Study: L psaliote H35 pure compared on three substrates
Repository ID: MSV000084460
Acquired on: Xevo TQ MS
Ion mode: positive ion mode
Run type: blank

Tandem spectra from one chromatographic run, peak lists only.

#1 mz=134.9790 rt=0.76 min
> 96.9616: 1.000
> 107.0491: 0.756
> 114.9751: 0.289
> 114.9642: 0.283
> 84.0963: 0.247
> 126.0186: 0.216
> 95.9884: 0.211
> 100.0859: 0.206

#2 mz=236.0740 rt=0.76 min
> 195.0894: 1.000
> 194.9550: 0.633
> 149.0633: 0.571
> 133.0659: 0.523
> 150.9639: 0.467
> 179.0641: 0.416
> 177.0580: 0.291
> 222.1201: 0.283
> 131.0512: 0.252
> 179.1100: 0.248

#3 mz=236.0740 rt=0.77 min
> 195.0885: 1.000
> 150.9664: 0.661
> 194.9522: 0.661
> 197.0108: 0.486
> 195.9365: 0.406
> 166.9584: 0.234
> 149.0606: 0.223
> 198.9814: 0.205
> 181.0311: 0.195
> 142.9044: 0.181

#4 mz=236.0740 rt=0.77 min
> 194.9569: 1.000
> 195.0862: 0.907
> 166.9588: 0.413
> 199.0078: 0.330
> 222.0485: 0.275
> 196.0969: 0.248
> 176.9658: 0.228
> 197.0024: 0.220
> 179.0703: 0.208
> 212.9579: 0.206

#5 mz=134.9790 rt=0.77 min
> 96.9603: 1.000
> 110.0748: 0.618
> 128.9496: 0.142
> 107.0519: 0.142
> 108.0733: 0.068
> 94.9660: 0.058
> 97.9625: 0.058
> 80.9448: 0.053
> 77.0360: 0.052
> 119.0387: 0.052

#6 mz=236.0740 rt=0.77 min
> 194.9551: 1.000
> 195.0867: 0.748
> 195.9595: 0.422
> 194.9650: 0.368
> 190.0390: 0.326
> 150.9621: 0.240
> 138.9631: 0.222
> 197.0336: 0.203
> 221.1195: 0.180
> 197.9274: 0.174

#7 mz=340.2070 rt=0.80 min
> 301.0772: 1.000
> 278.7871: 0.917
> 152.8118: 0.861
> 204.8935: 0.843
> 130.1644: 0.796
> 145.1644: 0.731
> 88.8930: 0.657
> 164.0488: 0.556
> 333.8086: 0.500
> 75.8813: 0.491

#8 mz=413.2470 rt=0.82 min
> 353.2318: 1.000
> 341.2134: 0.385
> 396.2692: 0.355
> 391.2556: 0.229
> 355.2434: 0.194
> 269.1296: 0.185
> 324.0039: 0.182
> 300.8979: 0.165
> 349.0703: 0.159
> 338.9373: 0.157

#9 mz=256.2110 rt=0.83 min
> 133.0000: 1.000
> 122.1183: 0.346
> 177.9489: 0.229
> 148.9354: 0.220
> 176.9284: 0.217
> 92.0783: 0.205
> 238.8896: 0.205
> 155.0334: 0.196
> 210.1541: 0.196
> 100.0213: 0.178

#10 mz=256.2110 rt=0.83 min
> 133.0025: 1.000
> 195.9254: 0.530
> 188.0532: 0.364
> 174.9836: 0.350
> 198.0714: 0.346
> 199.0189: 0.212
> 125.0276: 0.203
> 186.9329: 0.198
> 153.0148: 0.193
> 199.0931: 0.184

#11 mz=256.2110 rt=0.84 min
> 133.0014: 1.000
> 216.9400: 0.386
> 155.9713: 0.381
> 217.9897: 0.348
> 91.9721: 0.331
> 172.0481: 0.281
> 125.0978: 0.246
> 174.0276: 0.241
> 176.9610: 0.241
> 140.9254: 0.221

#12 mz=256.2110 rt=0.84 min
> 133.0010: 1.000
> 217.0896: 0.275
> 241.9756: 0.221
> 177.9544: 0.217
> 115.9425: 0.197
> 228.9372: 0.193
> 238.0771: 0.193
> 135.9977: 0.160
> 213.0924: 0.156
> 182.9363: 0.148

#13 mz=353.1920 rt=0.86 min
> 194.0755: 1.000
> 265.0508: 0.663
> 224.0664: 0.482
> 312.9857: 0.411
> 214.8223: 0.400
> 254.8708: 0.372
> 270.8300: 0.350
> 269.9626: 0.323
> 161.1344: 0.318
> 228.8583: 0.307

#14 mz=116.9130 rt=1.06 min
> 102.0142: 1.000

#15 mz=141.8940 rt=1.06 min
> 102.0125: 1.000
> 60.9873: 0.112
> 120.0227: 0.099
> 126.0268: 0.047
> 102.1102: 0.040
> 117.0671: 0.039
> 124.9263: 0.034
> 128.0631: 0.023
> 103.9530: 0.021

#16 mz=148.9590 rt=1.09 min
> 130.0079: 1.000
> 86.0189: 0.381
> 88.9789: 0.337
> 64.0115: 0.241
> 78.9994: 0.235
> 126.0048: 0.108
> 121.0282: 0.095
> 77.0413: 0.086
> 141.0243: 0.084
> 52.9974: 0.081

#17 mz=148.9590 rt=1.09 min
> 130.0083: 1.000
> 88.9826: 0.351
> 78.9978: 0.190
> 86.0205: 0.153
> 88.9758: 0.126
> 121.0279: 0.100
> 122.0564: 0.096
> 93.0308: 0.085
> 102.0102: 0.041
> 133.0044: 0.041

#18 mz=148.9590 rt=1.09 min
> 130.0071: 1.000
> 88.9803: 0.302
> 78.9976: 0.194
> 121.0265: 0.114
> 86.0197: 0.103
> 102.0888: 0.080
> 121.0626: 0.071
> 90.0050: 0.060
> 130.1039: 0.060
> 109.0969: 0.056

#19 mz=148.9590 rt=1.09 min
> 130.0081: 1.000
> 86.0195: 0.692
> 88.9843: 0.450
> 108.0534: 0.175
> 131.0109: 0.168
> 132.0094: 0.099
> 89.1078: 0.094
> 102.0148: 0.086
> 65.0360: 0.079
> 130.0911: 0.057

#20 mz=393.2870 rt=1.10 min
> 393.2923: 1.000
> 354.2296: 0.418
> 377.3177: 0.414
> 311.1725: 0.404
> 268.1819: 0.399
> 350.9662: 0.297
> 357.1923: 0.238
> 288.8744: 0.229
> 338.9016: 0.224
> 263.9488: 0.190

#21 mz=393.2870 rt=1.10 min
> 338.9313: 1.000
> 347.1814: 0.814
> 311.1681: 0.771
> 268.1899: 0.563
> 377.0984: 0.561
> 227.1534: 0.522
> 268.1747: 0.469
> 185.1257: 0.448
> 316.8872: 0.422
> 266.0948: 0.397

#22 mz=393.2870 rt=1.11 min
> 268.1776: 1.000
> 311.1706: 0.638
> 276.8810: 0.538
> 338.9327: 0.452
> 257.9821: 0.391
> 172.9885: 0.275
> 354.0349: 0.269
> 199.0216: 0.257
> 81.0748: 0.250
> 347.1699: 0.244

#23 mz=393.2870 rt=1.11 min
> 311.1718: 1.000
> 268.1806: 0.686
> 353.2384: 0.678
> 309.1547: 0.613
> 284.9297: 0.508
> 252.8244: 0.500
> 147.1195: 0.472
> 321.9014: 0.468
> 125.1345: 0.411
> 333.8326: 0.411

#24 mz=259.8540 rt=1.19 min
> 133.0000: 1.000
> 204.9518: 0.287
> 184.1183: 0.195
> 216.7735: 0.177
> 132.1074: 0.165
> 227.0257: 0.160
> 197.8731: 0.140
> 241.0941: 0.117
> 163.1066: 0.101
> 214.0684: 0.101

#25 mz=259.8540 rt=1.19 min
> 133.0003: 1.000
> 176.9283: 0.375
> 204.9536: 0.311
> 178.9759: 0.253
> 178.9156: 0.253
> 217.9650: 0.191
> 140.0697: 0.164
> 160.9629: 0.151
> 135.1199: 0.148
> 100.0247: 0.116

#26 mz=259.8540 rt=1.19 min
> 132.9998: 1.000
> 204.9454: 0.290
> 176.9302: 0.203
> 132.9432: 0.156
> 219.9617: 0.127
> 243.0909: 0.117
> 215.0801: 0.109
> 220.0237: 0.104
> 202.0790: 0.102
> 197.0508: 0.079

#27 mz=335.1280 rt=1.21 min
> 251.0190: 1.000
> 249.0063: 0.682
> 295.0064: 0.562
> 276.9648: 0.517
> 303.1866: 0.513
> 202.8899: 0.375
> 243.0816: 0.350
> 297.0061: 0.338
> 199.9210: 0.319
> 268.7886: 0.306

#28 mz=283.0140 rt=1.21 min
> 213.8861: 1.000
> 267.0026: 0.686
> 266.9798: 0.653
> 230.8305: 0.516
> 201.8595: 0.508
> 252.9611: 0.492
> 239.0382: 0.379
> 157.8771: 0.347
> 131.1004: 0.323
> 237.0585: 0.306

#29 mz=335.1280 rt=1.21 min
> 251.0221: 1.000
> 220.8604: 0.346
> 252.0188: 0.269
> 185.0200: 0.242
> 230.8782: 0.208
> 274.8622: 0.198
> 249.0041: 0.188
> 261.8814: 0.175
> 135.1141: 0.171
> 250.9913: 0.155

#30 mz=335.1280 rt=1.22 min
> 251.0298: 1.000
> 249.0015: 0.592
> 260.8931: 0.325
> 295.0175: 0.316
> 262.9983: 0.292
> 232.9686: 0.283
> 294.9769: 0.264
> 293.0276: 0.223
> 296.9902: 0.217
> 122.9865: 0.207

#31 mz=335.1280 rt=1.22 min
> 251.0219: 1.000
> 191.9179: 0.305
> 258.8798: 0.290
> 295.0116: 0.287
> 293.0668: 0.269
> 226.8784: 0.238
> 249.0322: 0.238
> 254.8687: 0.220
> 129.1454: 0.205
> 255.8315: 0.140

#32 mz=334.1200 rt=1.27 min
> 251.0219: 1.000
> 249.0038: 0.301
> 97.8869: 0.291
> 70.9004: 0.166
> 246.8719: 0.166
> 55.0678: 0.158
> 144.9765: 0.147
> 165.1655: 0.143
> 295.7260: 0.133
> 173.7870: 0.127

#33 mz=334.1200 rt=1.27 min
> 251.0212: 1.000
> 255.8739: 0.238
> 250.0174: 0.234
> 274.8640: 0.218
> 150.0645: 0.201
> 252.0195: 0.185
> 181.0648: 0.181
> 64.0046: 0.173
> 259.8393: 0.173
> 230.8840: 0.169

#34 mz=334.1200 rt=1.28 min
> 251.0217: 1.000
> 295.0149: 0.738
> 249.0103: 0.539
> 317.2180: 0.351
> 287.0193: 0.271
> 251.0088: 0.245
> 292.9278: 0.235
> 197.0786: 0.212
> 252.0244: 0.208
> 223.8945: 0.184

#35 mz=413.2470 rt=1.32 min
> 355.2406: 1.000
> 396.2692: 0.728
> 278.9529: 0.714
> 353.2191: 0.492
> 405.2001: 0.395
> 298.1421: 0.381
> 327.2072: 0.333
> 367.2356: 0.333
> 277.8962: 0.299
> 397.2501: 0.296

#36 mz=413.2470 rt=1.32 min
> 355.2401: 1.000
> 353.2297: 0.412
> 396.2747: 0.385
> 297.8076: 0.281
> 397.2682: 0.275
> 386.0681: 0.258
> 395.2464: 0.242
> 267.8675: 0.222
> 395.0585: 0.220
> 373.2364: 0.208

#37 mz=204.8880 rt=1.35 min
> 166.9594: 1.000
> 138.9633: 0.616
> 168.9323: 0.498
> 164.9774: 0.422
> 162.9983: 0.419
> 118.9714: 0.392
> 122.9669: 0.253
> 184.9741: 0.170
> 171.0777: 0.159
> 181.0085: 0.143

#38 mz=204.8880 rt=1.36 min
> 166.9586: 1.000
> 138.9651: 0.331
> 156.9843: 0.220
> 182.9908: 0.213
> 167.0238: 0.194
> 164.9019: 0.189
> 165.0127: 0.146
> 159.0246: 0.125
> 138.9819: 0.118
> 134.0660: 0.118

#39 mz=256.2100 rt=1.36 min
> 133.0013: 1.000
> 214.2585: 0.372
> 129.0668: 0.223
> 173.9556: 0.223
> 147.8239: 0.199
> 176.9588: 0.177
> 237.1577: 0.166
> 160.9132: 0.163
> 174.9227: 0.163
> 245.8257: 0.160

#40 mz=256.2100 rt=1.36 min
> 133.0024: 1.000
> 133.0135: 0.473
> 116.1037: 0.459
> 61.0413: 0.372
> 158.0763: 0.347
> 217.9490: 0.260
> 172.1633: 0.254
> 123.1180: 0.248
> 197.0424: 0.246
> 242.0387: 0.217

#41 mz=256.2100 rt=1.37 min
> 133.0014: 1.000
> 173.9686: 0.221
> 69.0713: 0.136
> 196.9146: 0.122
> 183.0594: 0.119
> 240.0883: 0.109
> 201.1628: 0.083
> 198.9849: 0.075
> 218.9700: 0.073
> 179.8863: 0.068

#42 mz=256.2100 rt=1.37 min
> 133.0009: 1.000
> 157.0986: 0.218
> 175.9475: 0.214
> 160.9137: 0.210
> 242.0619: 0.198
> 240.0894: 0.189
> 133.0787: 0.185
> 131.0405: 0.156
> 182.0087: 0.156
> 241.0609: 0.152

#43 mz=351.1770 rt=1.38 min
> 332.1208: 1.000
> 258.7967: 0.830
> 311.0596: 0.285
> 194.0829: 0.278
> 172.9897: 0.269
> 78.9208: 0.245
> 309.1496: 0.241
> 181.0572: 0.236
> 125.0357: 0.231
> 211.9021: 0.217

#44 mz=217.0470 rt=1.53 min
> 141.0128: 1.000
> 131.0252: 0.790
> 201.0413: 0.749
> 205.0557: 0.710
> 126.0195: 0.690
> 160.9077: 0.640
> 183.9333: 0.630
> 75.8839: 0.610
> 142.9064: 0.570
> 153.1242: 0.550

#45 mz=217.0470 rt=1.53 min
> 201.0404: 1.000
> 145.0586: 0.983
> 180.0122: 0.950
> 142.9102: 0.934
> 178.0136: 0.867
> 158.9774: 0.833
> 151.0789: 0.633
> 217.0454: 0.617
> 138.0630: 0.600
> 157.0079: 0.564

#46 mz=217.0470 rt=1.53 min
> 133.9250: 1.000
> 201.0449: 0.720
> 160.9125: 0.474
> 178.0087: 0.414
> 141.0074: 0.388
> 92.9039: 0.310
> 156.9793: 0.284
> 179.0371: 0.267
> 183.9323: 0.259
> 157.0023: 0.241

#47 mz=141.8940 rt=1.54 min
> 102.0128: 1.000
> 60.9859: 0.196
> 100.9569: 0.097
> 120.0266: 0.071
> 91.0552: 0.055
> 103.9568: 0.055
> 117.0671: 0.050
> 121.9692: 0.046
> 103.0187: 0.033
> 125.0172: 0.032

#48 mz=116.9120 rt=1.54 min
> 102.0115: 1.000
> 115.0583: 0.403
> 90.0406: 0.236

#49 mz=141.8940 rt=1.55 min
> 102.0127: 1.000
> 60.9869: 0.135
> 123.9675: 0.088
> 120.0229: 0.049
> 99.9617: 0.037
> 117.0707: 0.035
> 102.9594: 0.025

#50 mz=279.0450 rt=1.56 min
> 201.0451: 1.000
> 202.0508: 0.088

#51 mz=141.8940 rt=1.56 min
> 102.0120: 1.000
> 60.9874: 0.412
> 100.9581: 0.053
> 120.0236: 0.042
> 109.0156: 0.037
> 103.9556: 0.028
> 121.0557: 0.024

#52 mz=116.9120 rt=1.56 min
> 102.0097: 1.000
> 90.0384: 0.925
> 60.9856: 0.391

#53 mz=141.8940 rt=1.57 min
> 102.0133: 1.000
> 60.9863: 0.140
> 100.9565: 0.089
> 117.0689: 0.064
> 79.0341: 0.024
> 120.0259: 0.021
> 126.0390: 0.021

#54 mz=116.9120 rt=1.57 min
> 77.0433: 1.000
> 102.0151: 0.677
> 102.0045: 0.167

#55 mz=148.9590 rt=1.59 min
> 130.0076: 1.000
> 88.9811: 0.290
> 121.0278: 0.285
> 78.9971: 0.197
> 86.0211: 0.161
> 80.1054: 0.115
> 129.9405: 0.110

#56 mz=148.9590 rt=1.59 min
> 130.0080: 1.000
> 88.9807: 0.463
> 78.9977: 0.416
> 121.0269: 0.294
> 86.0185: 0.228
> 134.0581: 0.140
> 120.0841: 0.103
> 93.0301: 0.079
> 102.0112: 0.078
> 89.0927: 0.064

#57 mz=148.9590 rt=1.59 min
> 130.0070: 1.000
> 88.9821: 0.402
> 78.9954: 0.246
> 102.0139: 0.183
> 121.0268: 0.172
> 86.0200: 0.134
> 122.0329: 0.082
> 93.0367: 0.073
> 105.0749: 0.069
> 97.0080: 0.059

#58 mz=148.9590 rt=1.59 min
> 130.0084: 1.000
> 78.9991: 0.406
> 86.0189: 0.367
> 88.9818: 0.319
> 121.0272: 0.214
> 102.0137: 0.071
> 60.9865: 0.066
> 122.0312: 0.066
> 88.9753: 0.064
> 79.0408: 0.059

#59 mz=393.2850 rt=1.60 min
> 311.1664: 1.000
> 268.1817: 0.871
> 361.2055: 0.750
> 378.3383: 0.581
> 276.8838: 0.505
> 267.1202: 0.474
> 346.1042: 0.429
> 311.0172: 0.378
> 355.2452: 0.340
> 354.2163: 0.320

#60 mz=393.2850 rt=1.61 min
> 338.9205: 1.000
> 268.1812: 0.536
> 349.9350: 0.479
> 285.0488: 0.465
> 311.1652: 0.431
> 267.1718: 0.427
> 338.1954: 0.280
> 376.1617: 0.265
> 243.0810: 0.232
> 132.0952: 0.213

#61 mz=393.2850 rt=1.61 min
> 311.1714: 1.000
> 268.1815: 0.962
> 157.0278: 0.507
> 193.0074: 0.470
> 179.0791: 0.425
> 309.1557: 0.410
> 267.1738: 0.403
> 312.1650: 0.403
> 349.2024: 0.399
> 311.1538: 0.364

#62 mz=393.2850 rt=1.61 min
> 338.9266: 1.000
> 268.1814: 0.575
> 311.1689: 0.299
> 149.0218: 0.288
> 307.0593: 0.284
> 181.0992: 0.262
> 294.3404: 0.240
> 376.1740: 0.218
> 375.9963: 0.214
> 276.8727: 0.212

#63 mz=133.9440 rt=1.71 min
> 110.0756: 1.000
> 96.9601: 0.987
> 113.1040: 0.523
> 112.0964: 0.421
> 78.9776: 0.398

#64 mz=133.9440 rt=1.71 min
> 96.9617: 1.000
> 100.9555: 0.755
> 63.0019: 0.694
> 114.9724: 0.674
> 118.0448: 0.530
> 119.0281: 0.490
> 110.0544: 0.449
> 110.0732: 0.429
> 107.0480: 0.388
> 128.9478: 0.347

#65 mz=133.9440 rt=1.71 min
> 96.9581: 1.000
> 70.9608: 0.273
> 125.0706: 0.266
> 74.0032: 0.244
> 94.9631: 0.177
> 110.0733: 0.126
> 108.0815: 0.118
> 61.0093: 0.107
> 53.9348: 0.103
> 121.0259: 0.095

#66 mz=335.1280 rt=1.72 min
> 251.0237: 1.000
> 295.0115: 0.699
> 249.0101: 0.504
> 254.8700: 0.318
> 250.0112: 0.271
> 221.9628: 0.159
> 81.0715: 0.156
> 271.1180: 0.153
> 173.0230: 0.141
> 294.0850: 0.139

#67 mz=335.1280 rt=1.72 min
> 251.0262: 1.000
> 251.0160: 0.408
> 295.0125: 0.359
> 250.0029: 0.345
> 233.0300: 0.296
> 261.8655: 0.228
> 277.9387: 0.202
> 249.0036: 0.166
> 252.0324: 0.156
> 247.0084: 0.153

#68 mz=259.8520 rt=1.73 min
> 133.0015: 1.000
> 104.0279: 0.409
> 69.8993: 0.351
> 206.9788: 0.216
> 156.0871: 0.209
> 217.9523: 0.200
> 173.1277: 0.197
> 207.0342: 0.164
> 234.2894: 0.161
> 68.9474: 0.148

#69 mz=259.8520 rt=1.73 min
> 133.0016: 1.000
> 242.0947: 0.349
> 204.9440: 0.348
> 130.9967: 0.334
> 205.9105: 0.278
> 217.9978: 0.278
> 236.1550: 0.256
> 222.9623: 0.225
> 173.9646: 0.214
> 160.9589: 0.210

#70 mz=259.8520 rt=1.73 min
> 133.0014: 1.000
> 204.9475: 0.092
> 243.0907: 0.087
> 219.0102: 0.074
> 242.2197: 0.068
> 160.9602: 0.060
> 134.9989: 0.056
> 194.9606: 0.052
> 140.0731: 0.051
> 220.9324: 0.048

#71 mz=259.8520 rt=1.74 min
> 133.0005: 1.000
> 243.1339: 0.214
> 100.0180: 0.125
> 201.0763: 0.100
> 127.9945: 0.086
> 204.9531: 0.077
> 222.9602: 0.073
> 176.9580: 0.069
> 140.0763: 0.063
> 194.9386: 0.061

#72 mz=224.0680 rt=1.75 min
> 183.9326: 1.000
> 142.9095: 0.695
> 97.9705: 0.492
> 93.0722: 0.179
> 109.9666: 0.173
> 63.9504: 0.148
> 153.9806: 0.124
> 124.9009: 0.121
> 206.0161: 0.115
> 160.9209: 0.109

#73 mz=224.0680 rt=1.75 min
> 142.9071: 1.000
> 183.9331: 0.897
> 97.9694: 0.527
> 165.0563: 0.441
> 204.9490: 0.424
> 96.9328: 0.350
> 165.9209: 0.292
> 160.9609: 0.193
> 141.9539: 0.187
> 137.9586: 0.170

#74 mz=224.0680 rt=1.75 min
> 183.9289: 1.000
> 97.9691: 0.942
> 142.9087: 0.907
> 183.9388: 0.872
> 93.0719: 0.503
> 160.9160: 0.448
> 141.9604: 0.441
> 137.9648: 0.392
> 187.9973: 0.392
> 124.8946: 0.360

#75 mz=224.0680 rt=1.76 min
> 97.9699: 1.000
> 183.9339: 0.900
> 142.9076: 0.667
> 157.0386: 0.492
> 183.0510: 0.265
> 207.0310: 0.231
> 141.9358: 0.207
> 165.9222: 0.206
> 141.9583: 0.184
> 79.0518: 0.172

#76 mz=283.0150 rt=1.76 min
> 213.8864: 1.000
> 213.8960: 0.379
> 172.8630: 0.358
> 156.8727: 0.329
> 266.0611: 0.277
> 241.8831: 0.276
> 200.8608: 0.273
> 200.0376: 0.254
> 133.0287: 0.243
> 223.0565: 0.225

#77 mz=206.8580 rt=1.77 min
> 166.9595: 1.000
> 138.9618: 0.644
> 164.9705: 0.292
> 185.0509: 0.241
> 133.9910: 0.214
> 136.9837: 0.206
> 177.0791: 0.157
> 120.9555: 0.149
> 165.9806: 0.149
> 167.9475: 0.140

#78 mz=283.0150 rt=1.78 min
> 213.8878: 1.000
> 224.0070: 0.428
> 204.0673: 0.373
> 109.0994: 0.310
> 267.0988: 0.302
> 214.8920: 0.243
> 83.0877: 0.226
> 172.8619: 0.188
> 164.9159: 0.184
> 107.0896: 0.180

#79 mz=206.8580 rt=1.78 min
> 138.9631: 1.000
> 166.9578: 0.529
> 148.9665: 0.230
> 191.0005: 0.156
> 148.9470: 0.148
> 165.9903: 0.136
> 170.0319: 0.136
> 155.9774: 0.129
> 184.9722: 0.122
> 161.0982: 0.119

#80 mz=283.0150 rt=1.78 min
> 213.8878: 1.000
> 194.9219: 0.743
> 172.8676: 0.666
> 214.9251: 0.665
> 228.1424: 0.654
> 205.0047: 0.538
> 242.2520: 0.526
> 201.8586: 0.490
> 138.8880: 0.474
> 205.9152: 0.462

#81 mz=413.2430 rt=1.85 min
> 395.0833: 1.000
> 396.2616: 0.886
> 282.1774: 0.345
> 334.8322: 0.345
> 61.9328: 0.332
> 397.2707: 0.330
> 319.3958: 0.295
> 351.1575: 0.282
> 210.0885: 0.268
> 272.9320: 0.268

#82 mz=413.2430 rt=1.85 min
> 353.2202: 1.000
> 396.2657: 0.599
> 355.2411: 0.565
> 349.0604: 0.524
> 395.0697: 0.495
> 171.0223: 0.404
> 343.3568: 0.368
> 351.1980: 0.335
> 290.9142: 0.333
> 353.2379: 0.326

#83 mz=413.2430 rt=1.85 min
> 353.2251: 1.000
> 355.2462: 0.760
> 396.2717: 0.575
> 397.2651: 0.541
> 327.2093: 0.473
> 413.2436: 0.412
> 354.2327: 0.398
> 243.1126: 0.351
> 368.2354: 0.281
> 397.2829: 0.263

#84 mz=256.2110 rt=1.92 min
> 133.0032: 1.000
> 132.9950: 0.437
> 176.9295: 0.381
> 197.0354: 0.365
> 217.0651: 0.296
> 192.9081: 0.264
> 211.0270: 0.239
> 140.9464: 0.230
> 217.9671: 0.220
> 194.0944: 0.217

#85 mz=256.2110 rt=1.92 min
> 132.9982: 1.000
> 133.0076: 0.320
> 200.0168: 0.162
> 217.9567: 0.146
> 197.0860: 0.138
> 210.1327: 0.115
> 214.9731: 0.104
> 132.9390: 0.102
> 238.1410: 0.098
> 196.9124: 0.080

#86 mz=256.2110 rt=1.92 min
> 133.0025: 1.000
> 173.9690: 0.324
> 217.9532: 0.295
> 99.0156: 0.197
> 133.0686: 0.161
> 217.8989: 0.118
> 171.0655: 0.115
> 140.0658: 0.113
> 240.9098: 0.090
> 171.0443: 0.089

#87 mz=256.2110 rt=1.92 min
> 133.0033: 1.000
> 132.9928: 0.303
> 237.1239: 0.297
> 216.9055: 0.240
> 176.9311: 0.232
> 99.0357: 0.206
> 100.9666: 0.198
> 220.2144: 0.195
> 141.9494: 0.155
> 108.0575: 0.147

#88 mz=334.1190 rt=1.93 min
> 251.0219: 1.000
> 156.9827: 0.343
> 295.0126: 0.323
> 249.0046: 0.251
> 297.1971: 0.218
> 243.2628: 0.169
> 300.1767: 0.166
> 271.8981: 0.163
> 209.8413: 0.149
> 248.2338: 0.124

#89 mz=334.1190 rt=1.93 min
> 251.0247: 1.000
> 320.1061: 0.253
> 245.9767: 0.228
> 248.9974: 0.228
> 295.1375: 0.207
> 222.0578: 0.203
> 295.0078: 0.193
> 291.9834: 0.191
> 246.8711: 0.182
> 274.8742: 0.182

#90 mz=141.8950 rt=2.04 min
> 102.0132: 1.000
> 60.9867: 0.249
> 120.0228: 0.141
> 100.9576: 0.052
> 78.9982: 0.051
> 103.0127: 0.034
> 104.0182: 0.030
> 77.0398: 0.022
> 80.9468: 0.021

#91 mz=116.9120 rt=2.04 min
> 58.0664: 1.000
> 59.0714: 0.840
> 90.0346: 0.667
> 102.0132: 0.647
> 60.9845: 0.255

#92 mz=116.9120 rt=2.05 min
> 60.9864: 1.000
> 91.0523: 0.810
> 77.0342: 0.665
> 90.0350: 0.619
> 58.0668: 0.619

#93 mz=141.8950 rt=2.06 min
> 102.0127: 1.000
> 60.9864: 0.263
> 118.9680: 0.038
> 100.9592: 0.035
> 101.9061: 0.027
> 101.9598: 0.022

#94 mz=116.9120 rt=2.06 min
> 102.0112: 1.000
> 58.0668: 0.636

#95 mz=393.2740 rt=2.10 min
> 310.1617: 1.000
> 349.1950: 0.974
> 61.9377: 0.970
> 349.0500: 0.838
> 338.9332: 0.800
> 353.1781: 0.790
> 175.0853: 0.720
> 347.7813: 0.720
> 268.1842: 0.691
> 199.1163: 0.690

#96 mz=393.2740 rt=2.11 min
> 393.2791: 1.000
> 213.9050: 0.800
> 311.1588: 0.602
> 268.1887: 0.588
> 312.8801: 0.544
> 354.2188: 0.371
> 213.0594: 0.339
> 349.0658: 0.333
> 348.0876: 0.320
> 268.2036: 0.299

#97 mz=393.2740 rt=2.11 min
> 155.0362: 1.000
> 268.1832: 0.883
> 311.1779: 0.717
> 349.0539: 0.582
> 133.1037: 0.577
> 356.2403: 0.481
> 303.1913: 0.448
> 333.2027: 0.423
> 173.0949: 0.385
> 377.0642: 0.365

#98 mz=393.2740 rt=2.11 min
> 311.1704: 1.000
> 313.1903: 0.880
> 253.1213: 0.709
> 199.0159: 0.581
> 229.1865: 0.555
> 254.0890: 0.538
> 74.0993: 0.530
> 338.9203: 0.529
> 119.0872: 0.453
> 267.1711: 0.453

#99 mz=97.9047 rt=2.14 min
> 95.5312: 1.000
> 95.1756: 0.721
> 63.7742: 0.467
> 50.5909: 0.459
> 94.8989: 0.369
> 61.0048: 0.295
> 89.6862: 0.287
> 79.8088: 0.279
> 66.6791: 0.262
> 72.9105: 0.254

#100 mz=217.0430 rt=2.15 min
> 201.0484: 1.000
> 133.8906: 0.630
> 87.0074: 0.611
> 174.0511: 0.592
> 200.0264: 0.592
> 87.1023: 0.582
> 160.0015: 0.505
> 184.9298: 0.485
> 133.9293: 0.475
> 155.0697: 0.437
